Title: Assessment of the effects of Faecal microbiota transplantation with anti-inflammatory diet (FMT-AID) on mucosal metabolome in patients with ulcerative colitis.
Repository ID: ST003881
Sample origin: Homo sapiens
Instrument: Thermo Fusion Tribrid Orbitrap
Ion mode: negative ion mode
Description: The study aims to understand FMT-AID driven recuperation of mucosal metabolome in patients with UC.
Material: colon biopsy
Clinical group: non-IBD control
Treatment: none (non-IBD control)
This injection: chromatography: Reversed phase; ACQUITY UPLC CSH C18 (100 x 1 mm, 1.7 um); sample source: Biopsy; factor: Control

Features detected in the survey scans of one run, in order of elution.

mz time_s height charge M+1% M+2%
152.035 603 5.4e4 - - -
327.181 603 5.0e4 - - -
682.392 603 4.7e4 - - -
380.281 603 4.7e4 - - -
341.234 603 4.5e4 - - -
173.468 603 4.3e4 - - -
191.860 603 4.3e4 - - -
383.177 603 3.8e4 - - -
344.076 603 3.7e4 - - -
119.947 603 3.4e4 - - -
193.857 603 3.4e4 - - -
153.869 603 3.1e4 - - -
467.248 603 3.0e4 - - -
392.209 603 3.0e4 - - -
345.019 603 2.6e4 - - -
395.154 603 2.6e4 - - -
203.002 603 2.3e4 - - -
210.041 603 2.3e4 - - -
162.020 603 2.0e4 - - -
283.138 603 1.9e4 - - -
146.966 605 3.1e5 - - -
239.165 605 2.8e5 - - -
146.939 605 2.4e5 - - -
243.062 605 1.9e5 - - -
129.976 605 1.8e5 - - -
124.007 605 1.8e5 - - -
128.035 605 1.7e5 - - -
180.900 605 1.7e5 - - -
170.871 605 1.6e5 - - -
325.239 605 1.6e5 1 25 -
255.197 605 1.5e5 - - -
485.070 605 1.5e5 - - -
264.088 605 1.4e5 - - -
393.265 605 1.3e5 - - -
180.973 605 1.2e5 - - -
135.031 605 1.1e5 - - -
289.068 605 9.6e4 - - -
424.157 605 8.5e4 - - -
393.214 605 7.5e4 - - -
151.040 605 7.2e4 - - -
683.399 605 6.4e4 - - -
96.970 605 6.3e4 - - -
229.181 605 6.1e4 - - -
128.960 605 5.8e4 - - -
341.180 605 5.6e4 - - -
140.986 605 5.6e4 - - -
435.276 605 4.2e4 - - -
182.046 605 3.4e4 - - -
100.926 605 2.7e4 - - -
209.067 605 2.7e4 - - -
295.192 605 2.3e4 - - -
421.228 605 2.1e4 - - -
341.196 605 2.1e4 - - -
493.225 605 2.0e4 - - -
347.221 607 2.6e5 1 19 -
271.192 607 2.0e5 - - -
248.961 607 1.7e5 - - -
283.192 607 1.7e5 - - -
415.209 607 1.6e5 1 23 -
642.397 607 1.3e5 1 43 -
427.164 607 1.2e5 - - -
102.957 607 1.0e5 - - -
247.171 607 8.8e4 - - -
472.247 607 7.9e4 - - -
268.171 607 7.7e4 - - -
365.270 607 7.5e4 - - -
402.360 607 7.5e4 - - -
559.474 607 5.5e4 - - -
347.200 607 5.1e4 - - -
409.192 607 5.1e4 - - -
466.167 607 5.0e4 - - -
377.165 607 4.6e4 - - -
477.321 607 4.6e4 - - -
658.392 607 4.5e4 - - -
429.160 607 4.2e4 - - -
364.211 607 4.2e4 - - -
303.199 607 3.8e4 - - -
208.922 607 3.7e4 - - -
322.167 607 3.7e4 - - -
661.400 607 3.7e4 - - -
499.311 607 3.4e4 - - -
483.196 607 3.2e4 - - -
307.192 607 3.2e4 - - -
394.182 607 3.1e4 - - -
365.141 607 3.0e4 - - -
369.175 607 2.5e4 - - -
239.140 607 2.5e4 - - -
279.224 607 2.4e4 - - -
367.250 607 2.1e4 - - -
162.983 607 2.0e4 - - -
431.222 607 2.0e4 - - -
257.213 608 1.5e5 - - -
520.378 608 1.1e5 1 32 -
316.948 608 9.9e4 - - -
265.083 608 8.9e4 - - -
389.238 608 7.8e4 - - -
116.930 608 4.8e4 - - -
104.954 608 3.1e4 - - -
456.252 608 2.4e4 - - -
427.307 608 1.9e4 - - -
